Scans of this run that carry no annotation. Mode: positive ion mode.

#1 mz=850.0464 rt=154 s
ProductMz Intensity
===================
 807.9904       999
 850.0484       226
 807.9255       193
 451.9516        91
 563.9443        83
 553.4534        76
 790.0101        74
 675.9739        70
 196.1277        68
 523.9528        68
 349.7896        66
 160.9508        61
 236.9573        61
 319.9298        59
 581.9722        59
 544.7115        57
 304.9778        55
 440.0051        53
 209.0856        49
 636.9680        49
 822.3974        49
  80.9454        47

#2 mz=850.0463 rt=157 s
ProductMz Intensity
===================
 808.0020       999
 850.0407       257
 808.9917       238
 807.9385       124
 536.5205       100
 379.0338        91
 689.0891        91
 572.1304        86
 227.9353        84
 810.0122        82
 695.9818        79
 245.1109        77
 502.0688        77
 236.9634        75
 392.0813        75
 563.9572        75
 745.2178        70
 472.9465        68
 246.9221        58
 389.9716        58
 770.1042        58
 268.9700        56

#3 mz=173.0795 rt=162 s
ProductMz Intensity
===================
 173.0801       999
 150.0172       275
 143.9962        86
 107.9790        79
 131.9302        76
 132.0068        73
 130.9972        70
 143.9775        64
 144.0862        64
 127.0374        61
 113.0603        58
 131.0176        55
 149.8586        55

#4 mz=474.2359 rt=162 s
ProductMz Intensity
===================
 474.2307       999
 260.1114       259
 123.1153       187
 216.1245       154
 337.2021       146
 159.0705       115
 201.0528       100
 332.8707        90
 260.0791        87
 197.1595        72
 273.0164        72
 343.1713        69
 203.0574        67
 449.0402        67
 149.0112        64
 249.0153        61
 270.1045        61
 308.9674        61
 434.3133        61
 220.0791        59
 440.3216        59
 133.0839        56

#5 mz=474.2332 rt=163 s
ProductMz Intensity
===================
 474.2315       999
 260.1167       483
 472.2950       148
 216.1216       145
 290.1477       139
 290.0325       127
 123.1187       124
 286.1249       115
 403.0589       115
 175.0312        97
 471.2986        78
 215.0592        75
 233.0637        75
 248.9050        75
 159.0597        69
 318.9497        69
 327.0992        69
 360.0493        69
 176.0959        66
 292.9053        66
 427.1276        66
 419.1921        63

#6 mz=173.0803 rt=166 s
ProductMz Intensity
===================
 173.0782       999
 150.0154       122
 151.0180        70
 141.0941        64
 156.1448        54
 137.0182        52
 111.0426        49
 167.9546        47
 167.0112        45
 165.0897        39
 126.1000        35

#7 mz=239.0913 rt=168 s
ProductMz Intensity
===================
 239.0879       999
 121.0994        92
 174.9861        86
 198.0339        86
 136.9252        80
 181.0830        77
 221.1463        77
 122.9933        75
 136.0476        72
 198.9864        72
 149.0110        63
 184.9802        63
 182.9505        60
 179.1860        57
 231.0564        40
 219.7892        34

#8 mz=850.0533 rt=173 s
ProductMz Intensity
===================
 807.9960       999
 809.0092       284
 543.9573       201
 675.9796       168
 227.9250        86
 285.1984        75
 303.1652        75
 391.0862        75
 797.2986        75
 226.9172        72
 501.9100        72
 258.9601        69
 514.9961        69
 569.6806        69
 713.4045        69
 418.0488        63
 496.9661        63
 408.8890        61
 656.9919        61
 711.9342        61
 783.1601        61
 820.9821        61

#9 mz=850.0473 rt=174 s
ProductMz Intensity
===================
 808.0042       999
 850.0395       328
 543.9590       185
 675.9723       146
 422.9972       140
 809.0049       123
 807.9220       120
 530.2745       107
 552.9256       107
 563.9600       104
 138.0616        94
 296.9909        94
 342.0145        91
 411.9418        91
 510.8826        91
 245.9415        84
 297.9439        84
 521.9813        81
 766.0180        81
 833.0359        81
 185.9570        78
 312.9922        78

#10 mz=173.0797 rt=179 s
ProductMz Intensity
===================
 173.0806       999
 132.0072       213
 150.0158       213
 118.9425       136
 132.9616       136
 149.9727       136
 122.0196        95
  84.9609        92
 112.0393        92
 167.9503        88
 132.9309        84
 149.0023        84
 125.9842        81
 139.0301        73
 149.9971        66

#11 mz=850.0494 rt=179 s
ProductMz Intensity
===================
 808.0008       999
 809.0028       306
 548.1163       220
 850.0488       196
 807.9048       182
 319.9357       153
 603.6341       153
 375.0388       148
 809.9845       143
 808.7488       139
 527.0046       134
 675.9747       134
 479.5154       129
 846.7651       129
 675.9004       124
 814.2161       124
 343.1940       120
 673.0333       120
 811.0499       115
 443.9786       110
 590.8307       110
 625.8326       110

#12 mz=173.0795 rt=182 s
ProductMz Intensity
===================
 173.0789       999
 150.0144       468
 149.9428       133
 132.0038        97
 121.0063        92
 149.0011        84
 168.0171        76
 151.9368        71
 137.0192        63
 155.1095        63
 167.9515        60
 130.9717        52
 131.0269        50
 125.9856        47
 130.0900        47
 130.0623        44
 150.9531        42

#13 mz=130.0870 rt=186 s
ProductMz Intensity
===================
 130.0842       999
  75.0185       103
  86.0957       103
 106.9898        96
  97.0074        93
  98.9743        83
 101.0959        76
  84.0902        72
 106.8970        45
  88.9790        41

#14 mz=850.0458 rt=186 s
ProductMz Intensity
===================
 808.0027       999
 850.0443       430
 807.9345       166
 675.9791       133
 548.1582       117
 135.0104       107
 481.4561       107
 808.9996       104
 348.0110       101
 423.0613       101
 523.9481        94
 583.9783        94
 541.9755        91
 357.9517        88
 495.9509        88
 290.9720        85
 414.9931        85
 602.8260        85
 412.0287        81
 597.9339        81
 607.2393        81
 761.4659        81

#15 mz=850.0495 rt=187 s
ProductMz Intensity
===================
 808.0007       999
 808.9998       247
 710.6692       218
 654.1077       203
 630.4833       183
 411.9382       178
 436.6898       178
 563.9980       178
 822.9110       178
 269.9406       173
 327.1198       173
 517.9639       168
 392.1281       163
 522.2098       163
 423.9856       158
 543.9574       158
 299.9025       153
 675.9806       153
 717.2093       148
 681.9476       143
 361.9087       139
 519.2309       134

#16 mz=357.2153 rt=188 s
ProductMz Intensity
===================
 357.2177       999
 216.1285       618
 250.1559       594
 143.0967       416
 202.1116       301
 123.1164       295
 159.0660       172
 163.0343       158
 337.2030       140
  81.0682       126
 164.0714       118
 193.1394       115
 184.1431       110
 291.1786       107
 263.1634       105
 324.2225       105
 213.0685        99
 136.0858        94
 234.1801        94
  84.0818        91
  83.0735        86
 156.0725        86

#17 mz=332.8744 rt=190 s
ProductMz Intensity
===================
 332.8741       999
 202.1078       866
 123.1202       746
 261.8328       645
 250.1610       461
 143.0965       436
 216.1282       424
 270.1740       285
 320.7037       266
 331.2055       259
 279.1235       247
  81.0699       228
 262.1715       228
 224.9766       221
 115.0371       202
 145.0478       202
 272.2314       202
 130.9975       190
 230.1383       190
 272.1532       190
 159.0678       183
  95.0833       171

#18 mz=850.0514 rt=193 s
ProductMz Intensity
===================
 807.9960       999
 850.0552       240
 809.0006       218
 649.0814        88
 675.9771        78
 132.9909        76
 563.9738        73
 807.7301        69
 671.0854        67
 172.0004        63
 555.0613        60
 765.9945        58
 669.9476        56
 691.4575        56
 167.9434        54
 245.9437        54
 848.0275        54
 297.0430        52
 434.9709        52
 331.2188        50
 373.9766        50
 477.8593        50

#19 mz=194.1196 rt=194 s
ProductMz Intensity
===================
 194.1208       999
 192.1290       160
 135.0433       157
 107.0683       136
 145.0583       134
 150.0583       131
 133.0908       105
 152.9874       105
 164.9874        84
 146.9738        73
 133.0691        71
  89.0593        68
 153.9462        68
 169.9592        66
 168.9666        58
 169.9400        58
 148.9906        55
 170.9531        55
 177.0206        55
 168.1048        50

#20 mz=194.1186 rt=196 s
ProductMz Intensity
===================
 194.1206       999
 135.0439       187
 111.9971        99
 122.0320        99
 173.1101        91
 183.1254        83
 101.9524        72
 164.9885        69
 174.9578        69
 136.0461        63
 179.0865        58
 120.0793        55
 152.9316        52
  80.9474        47
 173.9827        47
 175.1049        39
 136.0110        33

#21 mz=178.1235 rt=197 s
ProductMz Intensity
===================
 178.1214       999
 167.0214       176
 149.0135       134
 164.9879       117
  84.9593        90
 132.0002        83
 131.0053        69
 161.0632        69

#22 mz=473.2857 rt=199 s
ProductMz Intensity
===================
 473.2907       999
 125.0947       229
 302.2085       110
 373.2005       108
 169.0199       100
 354.7817        97
 397.4424        97
 297.0320        94
 374.1999        92
 321.6866        89
 247.0569        86
 416.9081        86
 215.0511        78
 366.6626        78
  81.0683        75
 365.0859        75
 352.9641        70
 442.1945        70
 142.1001        67
 145.0538        67
 338.1887        67
 202.1121        65

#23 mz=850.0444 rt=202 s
ProductMz Intensity
===================
 808.0017       999
 675.9807       219
 850.0460       209
 563.9583       137
 359.9552       124
 523.9602       117
 808.9648       104
 245.9539        97
 376.0783        87
 585.9915        80
 809.0183        77
 344.0060        72
 579.1014        70
 583.9974        70
 664.8384        70
 580.2511        67
 502.1177        65
 736.8780        65
 760.7036        65
 686.9648        62
 284.1149        60
 653.4791        60

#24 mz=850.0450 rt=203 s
ProductMz Intensity
===================
 807.9982       999
 850.0513       511
 676.0098       139
 809.0072       119
 503.0184       115
 677.9408       112
 836.4673       112
 272.9637       109
 641.8091       109
 726.4260       102
 247.9369        96
 349.9930        92
 407.0574        92
 635.9747        92
 203.1006        86
 658.3391        86
 171.9984        82
 536.2590        82
 540.9781        82
 693.9879        82
 137.9924        79
 592.1400        79

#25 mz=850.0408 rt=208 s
ProductMz Intensity
===================
 808.0005       999
 850.0465       330
 676.0042       164
 808.9981       123
 254.9871       115
 807.9070       115
 341.0663        86
 807.2476        86
 339.9447        80
 584.9664        80
 391.9521        75
 482.0072        72
 726.3785        72
 807.7174        72
 172.0973        69
 451.9556        69
 611.2712        69
 687.1636        69
 413.1755        66
 565.4659        66
 496.9489        63
 499.0466        63

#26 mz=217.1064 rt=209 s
ProductMz Intensity
===================
 217.1050       999
 213.0785       128
 142.0045       110
 198.1841       107
 200.0694        85
 201.0766        75
 196.0456        71
 177.0323        64
 159.0085        60
 110.0563        43

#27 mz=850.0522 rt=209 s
ProductMz Intensity
===================
 808.0063       999
 850.0477       629
 675.9828       173
 807.9302       158
 809.0152       141
 330.9951        81
 792.4061        79
 293.9914        76
 755.1356        76
 809.0819        74
 342.9115        72
 813.2359        72
 551.4306        69
 847.9386        67
 140.0685        64
 242.9492        64
 276.9778        64
 453.0034        64
 534.1114        62
 655.9736        62
 670.0723        62
 689.1305        62

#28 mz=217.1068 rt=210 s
ProductMz Intensity
===================
 217.1088       999
 193.1280       169
 123.0807       136
 195.0231       136
 177.0089       111
 130.9981       103
 194.9847       103
  97.9913        99
 176.9553        86
 163.1140        78
  88.9322        74
 206.0350        53

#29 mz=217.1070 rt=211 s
ProductMz Intensity
===================
 217.1063       999
 195.0178       230
 130.9969       189
 143.0958       171
 193.1295       126
  97.0992       112
 149.0155       108
  83.0879        99
 177.0044        85

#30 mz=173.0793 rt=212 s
ProductMz Intensity
===================
 173.0788       999
 150.0123       251
  88.0162       171
 131.9307       123
 155.1064       113
 144.1011        82
 112.9566        77
 126.9698        60
 121.0033        55
 167.9731        48
 132.0040        43
 116.9309        41
 130.0085        41
 133.9249        41
 139.1138        39
 128.9957        31

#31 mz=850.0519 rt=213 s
ProductMz Intensity
===================
 808.0027       999
 850.0517       220
 809.0079       174
 675.9844       170
 245.9335        99
 319.9358        96
 846.5836        96
 431.9502        80
 808.9470        76
 564.5306        73
 644.6715        73
 337.9432        71
 566.1223        64
 347.8952        62
 421.0410        62
 348.9652        60
 401.1613        60
 186.0314        55
 710.8920        55
 254.9705        53
 373.9323        53
 416.8816        53

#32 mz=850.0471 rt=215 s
ProductMz Intensity
===================
 808.0082       999
 809.0074       269
 850.0434       225
 655.9722       180
 580.1963       104
 507.8904       101
 615.0421       101
 320.8994        82
 489.0818        82
 288.8607        79
 449.8985        76
 716.8057        76
 751.3434        76
 411.9510        73
 543.9718        73
 600.9224        73
 163.0714        70
 697.7004        70
 235.9714        66
 236.9518        66
 556.9708        66
 307.9775        63

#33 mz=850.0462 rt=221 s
ProductMz Intensity
===================
 808.0029       999
 850.0449       429
 655.9712       189
 809.0141       185
 248.9151       152
 583.9671       152
 470.9865       136
 427.0806       132
 543.9661       128
 745.9602       128
 236.9604       124
 563.9200       124
 357.0736       116
 411.9572       108
 565.1318       108
 744.2883       108
 805.1859       108
 188.9567       104
 287.0435       104
 533.3203       104
 583.6003       104
 235.9581        96

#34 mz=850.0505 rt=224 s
ProductMz Intensity
===================
 807.9977       999
 850.0480       426
 809.0031       250
 411.8794       109
 299.9300       102
 597.3597        96
 715.2084        75
 238.9501        73
 807.8870        71
 252.1413        68
 395.0555        64
 548.9652        61
 552.8194        61
 757.9980        61
 437.1982        59
 441.2215        59
 477.2066        59
 733.3387        59
 320.9174        57
 489.1756        57
 543.9473        57
 683.8640        57

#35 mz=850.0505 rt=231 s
ProductMz Intensity
===================
 807.9950       999
 850.0416       292
 319.9319       160
 809.0103       112
 660.9942       100
 562.1196        94
 415.9532        92
 125.0247        89
 350.1434        89
 467.4498        86
 807.7277        86
 136.9214        83
 412.0868        83
 676.9899        83
 798.7186        83
 675.7438        80
 703.9008        80
 353.0170        77
 697.3470        74
 702.0565        74
 143.9999        72
 471.9599        69

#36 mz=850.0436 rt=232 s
ProductMz Intensity
===================
 808.0042       999
 850.0479       428
 809.0193       174
 348.9813        94
 319.9310        87
 810.0019        87
 584.3286        80
 189.0084        75
 655.9680        73
 273.1198        68
 453.0015        68
 518.9511        66
 760.1715        63
 718.0859        59
 792.1367        59
 348.6601        54
 675.9951        54
 743.8895        54
 228.8069        52
 474.1070        52
 215.0651        49
 432.9334        49

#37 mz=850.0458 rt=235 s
ProductMz Intensity
===================
 808.0009       999
 809.0112       213
 675.9749       192
 543.9595       181
 236.9655       103
 655.9767        94
 159.0757        91
 583.9662        89
 316.9121        84
 636.9808        82
 461.5072        77
 545.2584        77
 481.6978        75
 538.0626        73
 230.0871        70
 536.2379        70
 539.0329        70
 161.0254        66
 433.8711        66
 254.9746        63
 424.7792        63
 759.0669        61

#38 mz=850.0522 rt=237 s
ProductMz Intensity
===================
 808.0041       999
 850.0405       545
 808.9960       347
 636.9876       106
 643.1177       106
 675.9758       103
 245.9462        98
 409.2699        92
 555.2538        86
 574.2034        86
 759.1766        86
 443.0227        80
 303.1920        77
 478.9178        77
 244.0958        75
 290.9308        75
 810.0029        75
 393.7236        69
 319.1951        66
 349.9595        66
 431.9393        66
 467.1962        66

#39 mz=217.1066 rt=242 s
ProductMz Intensity
===================
 217.1059       999
 177.0037       128
 195.0215       101
 177.0331        80
 146.9994        75
 130.9952        72
  84.9573        69
 202.1393        69
 151.9523        64
 191.1020        61
 194.9888        61
  81.9596        59
 149.0163        59
 194.9442        59
 211.9270        59
 157.0258        56
 158.0175        53
 174.9883        53
 140.0209        45

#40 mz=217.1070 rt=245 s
ProductMz Intensity
===================
 217.1087       999
 177.0136       205
 119.0842       108
 128.1102        97
 176.9794        83
 199.1112        83
 172.9515        80
 212.9986        76
 128.9877        59
 190.9563        55
 193.9278        49
 195.0160        49

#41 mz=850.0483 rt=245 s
ProductMz Intensity
===================
 808.0005       999
 850.0430       190
 675.9957       131
 320.9317        71
 408.4677        64
 591.7523        64
 203.1082        62
 563.9333        62
 572.3907        58
 245.9169        55
 537.1191        55
 583.9364        55
 604.0247        55
 742.1044        55
 808.9935        55
 248.9163        53
 390.9644        53
 404.9816        53
 471.9553        53
 531.2241        53
 543.2452        53
 606.9429        53

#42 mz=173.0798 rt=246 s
ProductMz Intensity
===================
 173.0797       999
 150.0150       197
 132.0034       112
 121.0085        73
  90.9464        43
 105.0202        42
 152.0615        42
  90.9018        36
 133.0662        35
 130.0508        27
 158.1181        27
 149.1172        25
 149.0135        24
 149.9384        24
 157.1214        24
 167.9513        23
 151.0174        20
 154.9676        19
 161.0874        16
 167.0168        12

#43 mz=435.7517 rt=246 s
ProductMz Intensity
===================
 435.7525       999
 250.1622       208
 202.1093       187
 328.6914       153
 370.0707       126
 216.1259       123
 337.2083       123
 145.0437        92
 157.1088        89
 140.1459        86
 162.9914        86
 250.1295        83
 263.0067        83
 167.0507        80
 199.1241        80
 328.1060        77
 180.1372        74
 365.0276        74
 251.1583        70
 293.0788        70
 364.1459        70
 263.9959        67

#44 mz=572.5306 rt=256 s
ProductMz Intensity
===================
 526.5085       999
 526.9999       244
 131.0021       205
 289.0984       192
 167.0237       188
 319.1160       161
 528.4258       161
 373.9612       157
 339.0916       153
 251.9968       148
 264.8782       148
 531.5164       144
 536.0515       144
 442.9745       140
 531.4132       135
 429.1005       131
 247.9402       122
 329.1389       122
 536.0151       122
 368.1703       113
 526.3871       113
 540.0019       113

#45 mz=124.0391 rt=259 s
ProductMz Intensity
===================
 124.0412       999
 111.0445        25

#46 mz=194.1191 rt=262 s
ProductMz Intensity
===================
 194.1205       999
 135.0434       191
 164.0670       108
 182.0449        88
  98.9792        85
 136.0866        83
 164.9811        83
 133.0891        72
 177.1166        70
  87.0451        67
 170.9314        59
 175.0721        59
 133.0788        49
 149.0158        49
 169.9593        49
 185.0231        46

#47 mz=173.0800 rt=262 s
ProductMz Intensity
===================
 173.0790       999
 150.0136       107
 115.0356       105
 132.0069        98
 126.0355        77
 130.0584        73
 149.9424        73
 155.9694        69
 140.0333        63
  83.9818        54
 134.9963        48
 154.0855        46
 131.9315        44
 166.9882        42
 144.9278        40
 154.9679        38
 127.9788        29
 111.0528        27
 137.0907        23

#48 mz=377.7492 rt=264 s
ProductMz Intensity
===================
 377.7504       999
 193.1420       464
 202.1112       430
 143.0937       383
 245.1514       316
 371.2143       138
 327.6991       131
 129.0196       128
 343.2120       128
 261.9915       124
 287.1826       124
 271.1851       121
 257.1383       114
 315.8933       111
  79.0504       108
 337.2130       108
 291.1986       104
 159.9781       101
 355.1945        94
 187.1109        91
 301.0567        91
 293.6945        87

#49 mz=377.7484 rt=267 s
ProductMz Intensity
===================
 377.7449       999
 302.2015       159
 173.8886       134
 202.1121       128
 169.0156       126
 324.2112       120
 239.0677       109
 193.1371       103
 206.1480       103
 257.1146        98
 323.0340        98
 312.0131        95
 143.0947        87
 204.9403        87
 156.0936        84
 160.9242        84
 128.1068        78
 260.0335        75
 340.0722        75
 269.0994        70
 113.0967        67
 218.1463        67

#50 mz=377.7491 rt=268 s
ProductMz Intensity
===================
 377.7486       999
 123.1154       178
 302.1972       160
 193.1378       145
 145.0541        90
 371.2174        61
 265.0934        59
 197.9989        50
  81.0673        47
 194.1465        47
 337.2498        47
 102.0924        43
 244.1171        43
 303.0220        43
 331.1889        41
  80.9459        40
  84.9609        40
 120.9861        40
 229.1383        37
 361.3131        36
 243.1490        34
 330.2147        34

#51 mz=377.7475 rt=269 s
ProductMz Intensity
===================
 377.7486       999
 371.2152       129
  81.0694       113
 223.8253        78
  97.1073        70
 182.7805        70
 213.1538        70
 256.8509        62
 123.0960        55
 271.0485        50
 302.1982        50
 355.0618        50
 284.0588        49
 128.1039        47
 247.0288        44
 160.0292        43
 178.1175        43
 202.1046        43
 241.1580        43
 125.0823        40
 317.1230        40
 327.2039        40

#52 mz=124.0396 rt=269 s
ProductMz Intensity
===================
 124.0401       999
 112.0262        54

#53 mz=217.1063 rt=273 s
ProductMz Intensity
===================
 217.1059       999
 131.0010       321
 117.0288       128
 212.9879       116
 112.9904       108
 177.0173        96
  98.9774        92
 115.0324        92
 123.1182        88
 192.9682        88
 174.0249        84
 139.1122        80
 185.0363        64
  96.9957        56

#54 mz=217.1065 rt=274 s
ProductMz Intensity
===================
 217.1065       999
 197.1233       123
 197.0221       119
 157.0272       108
 136.0536       105
 194.9749        94
 166.0602        90
  95.0840        87
 124.0772        87
 188.1175        83
 201.1499        76
 193.0227        72
 177.0072        65
 191.0935        58
 195.0235        58
 176.9784        54
 177.0610        43

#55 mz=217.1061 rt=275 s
ProductMz Intensity
===================
 217.1065       999
 206.1247       169
 195.0160       135
 177.0092       116
 109.1017        91
 167.0249        84
  98.0166        72
 199.0747        70
 158.0699        67
 149.0338        65
 213.0002        63
 199.1461        58
 172.1415        53
 196.9271        51
 169.0723        48
 185.0178        48

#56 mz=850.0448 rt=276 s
ProductMz Intensity
===================
 808.0034       999
 850.0439       368
 809.0078       267
 675.9781       101
 332.9708        83
 442.1008        81
 717.4487        81
 741.4149        81
 808.0659        81
 626.2429        78
 676.9778        78
 245.9383        76
 503.9233        76
 508.9151        76
 603.5335        76
 266.9397        68
 278.0937        68
 520.2224        66
 556.5887        66
 503.0934        63
 226.0663        61
 415.9264        61

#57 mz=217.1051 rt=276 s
ProductMz Intensity
===================
 217.1070       999
 195.0182       118
 206.1277       109
 131.0027       102
 202.1367        99
 127.0326        96
 146.9965        80
 177.0106        70
 140.9874        58
 176.9721        54

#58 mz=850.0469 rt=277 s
ProductMz Intensity
===================
 807.9986       999
 850.0463       255
 675.9869       220
 808.9999       209
 695.9888       114
 522.9655       106
 697.1381       100
 807.8789       100
 419.1050        98
 693.9825        95
 241.9500        92
 173.9982        90
 228.9093        87
 439.1383        84
 563.9699        76
 808.2938        76
 337.1923        73
 733.4733        68
 132.9894        65
 276.9722        65
 543.9545        65
 633.4794        65

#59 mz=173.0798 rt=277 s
ProductMz Intensity
===================
 173.0788       999
 150.0163       478
 131.9325       172
 161.0662       129
 113.9416        97
 167.9538        93
 118.0667        90
 132.0084        90
 149.9305        83
 160.0632        83
 127.0980        75
 130.9664        75
  95.0854        61

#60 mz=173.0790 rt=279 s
ProductMz Intensity
===================
 173.0798       999
 150.0160       162
 132.0065       100
 163.0717        64
 169.0347        56
 149.9412        50
 131.9235        39
 109.1002        35
 130.0652        35
 151.9317        31

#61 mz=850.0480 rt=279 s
ProductMz Intensity
===================
 808.0011       999
 850.0485       256
 675.9797       201
 808.9957       166
 245.9375        97
 210.9209        71
 543.9585        71
 236.9687        65
 493.8147        60
 603.1459        58
 311.8844        56
 743.2162        56
 143.0458        55
 790.8993        53
 431.9459        46
 544.9680        46
 655.9556        46
 422.9043        44
 503.0026        44
 497.8495        42
 650.2186        42
 178.0754        41

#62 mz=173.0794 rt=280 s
ProductMz Intensity
===================
 173.0783       999
 150.0130       122
 131.9309       107
 149.9639        59
 155.0468        59
 149.9930        57
 171.0756        57
 152.0588        56
 131.1205        52
 109.1038        46
 132.0025        46
 139.0216        46
 130.0619        44
 161.0681        44
 169.9409        41
 111.1118        39
 154.9689        39
 146.9984        35
 155.1090        34
 143.9987        27
 149.9342        19

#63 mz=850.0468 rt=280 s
ProductMz Intensity
===================
 807.9990       999
 850.0594       177
 175.9892       140
 809.0023       111
 675.9917        95
 655.9787        84
 202.1014        66
 366.0559        66
 451.9563        60
 417.1184        58
 453.3083        58
 368.9809        55
 478.1171        55
 176.9958        53
 136.0774        51
 131.1131        49
 675.9309        49
 466.6653        47
 563.9007        47
 779.9042        47
 806.1708        47
 221.0739        46

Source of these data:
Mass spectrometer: maXis
Study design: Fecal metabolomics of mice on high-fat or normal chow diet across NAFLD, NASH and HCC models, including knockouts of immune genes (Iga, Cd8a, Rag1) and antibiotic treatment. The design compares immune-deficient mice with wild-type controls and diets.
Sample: method: reverse phase C18, ESI positive, maXis Impact HD; run type: blank
Project: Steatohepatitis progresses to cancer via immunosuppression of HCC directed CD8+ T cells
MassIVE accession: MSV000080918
